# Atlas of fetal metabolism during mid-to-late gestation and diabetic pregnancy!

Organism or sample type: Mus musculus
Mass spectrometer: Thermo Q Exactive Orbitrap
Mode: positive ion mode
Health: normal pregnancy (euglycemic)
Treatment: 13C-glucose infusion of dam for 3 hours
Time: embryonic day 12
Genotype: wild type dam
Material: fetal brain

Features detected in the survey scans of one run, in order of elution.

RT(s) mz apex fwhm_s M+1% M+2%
811 252.129 6.8e3 17 - -
811 200.200 5.3e3 289 - -
814 142.947 6.1e4 225 - -
814 190.131 5.3e4 28 - -
814 212.125 4.5e4 17 - -
814 211.116 3.3e4 27 - -
814 144.112 3.2e4 31 - -
814 400.221 1.9e4 24 - -
814 220.924 1.9e4 212 - -
814 172.107 7.3e3 21 - -
814 354.283 5.1e3 98 - -
817 189.107 2.7e4 31 - -
817 189.141 1.9e4 28 - -
817 165.070 8.5e3 305 - -
817 214.179 6.5e3 285 - -
821 189.203 1.4e4 31 - -
821 193.001 8.4e3 214 - -
821 227.138 4.9e3 46 - -
824 189.160 2.4e4 21 - -
824 223.953 1.4e4 288 - -
824 220.132 6.9e3 168 - -
824 392.285 5.6e3 282 - -
831 262.887 8.3e4 28 - -
831 274.958 8.1e4 28 - -
831 279.913 4.3e4 28 - -
831 212.124 2.7e4 25 - -
831 469.018 1.1e4 21 - -
831 366.909 9.1e3 18 - -
831 360.904 8.6e3 25 - -
831 300.842 7.8e3 21 - -
831 104.099 7.0e3 147 - -
831 320.926 6.5e3 21 - -
831 344.926 6.1e3 14 - -
831 118.120 6.1e3 106 - -
831 495.846 6.0e3 21 - -
831 154.085 5.8e3 154 - -
831 159.101 5.2e3 119 - -
831 87.055 4.1e3 42 - -
835 212.061 5.9e4 21 - -
835 284.868 4.5e4 28 - -
835 325.895 1.4e4 25 - -
835 306.850 1.2e4 25 - -
835 473.974 7.2e3 21 - -
835 382.198 5.4e3 123 - -
835 113.059 4.6e3 109 - -
835 259.936 4.5e3 14 - -
838 278.860 6.5e3 21 - -
838 394.187 5.0e3 35 - -
845 187.143 4.5e3 21 - -
849 422.863 4.9e3 21 - -
849 415.208 4.8e3 39 - -
852 468.856 5.8e3 14 - -
852 164.007 4.2e3 28 - -
856 337.897 1.5e5 28 - -
856 354.923 1.0e5 28 - -
856 212.130 4.8e4 43 - -
856 342.852 4.2e4 28 - -
856 359.879 3.9e4 28 - -
856 364.834 3.4e4 25 - -
856 400.894 1.5e4 21 - -
856 386.816 1.2e4 25 - -
856 342.200 8.9e3 115 - -
856 316.160 4.5e3 46 - -
856 104.067 4.5e3 78 - -
856 91.054 4.4e3 25 - -
859 212.052 1.9e4 39 - -
859 405.848 8.7e3 25 - -
859 104.059 6.8e3 199 - -
859 262.123 5.2e3 39 - -
859 227.199 4.5e3 32 - -
863 299.256 5.6e3 63 - -
863 166.049 4.6e3 46 - -
863 213.111 4.0e3 32 - -
867 167.106 8.4e3 309 - -
867 141.065 5.0e3 56 - -
867 230.173 4.8e3 21 - -
867 306.179 4.1e3 18 - -
870 312.998 5.7e3 63 - -
870 152.070 4.2e3 28 - -
874 212.013 4.1e4 42 - -
874 104.042 5.6e3 67 - -
881 122.969 5.3e3 77 - -
881 186.911 4.7e3 70 - -
884 274.175 7.2e3 168 - -
884 171.087 5.9e3 147 - -
884 377.923 4.6e3 39 - -
884 274.930 4.4e3 42 - -
888 212.175 4.5e4 24 - -
888 141.050 4.2e4 325 - -
888 212.010 3.4e4 70 - -
888 434.890 2.5e4 21 - -
888 497.885 8.7e3 21 - -
888 439.845 7.4e3 28 - -
888 213.131 5.3e3 92 - -
888 179.010 5.0e3 174 - -
888 258.205 4.9e3 53 - -
888 203.052 4.8e3 21 - -
888 445.162 4.6e3 24 - -
888 76.040 4.3e3 46 - -
888 197.153 4.2e3 115 - -
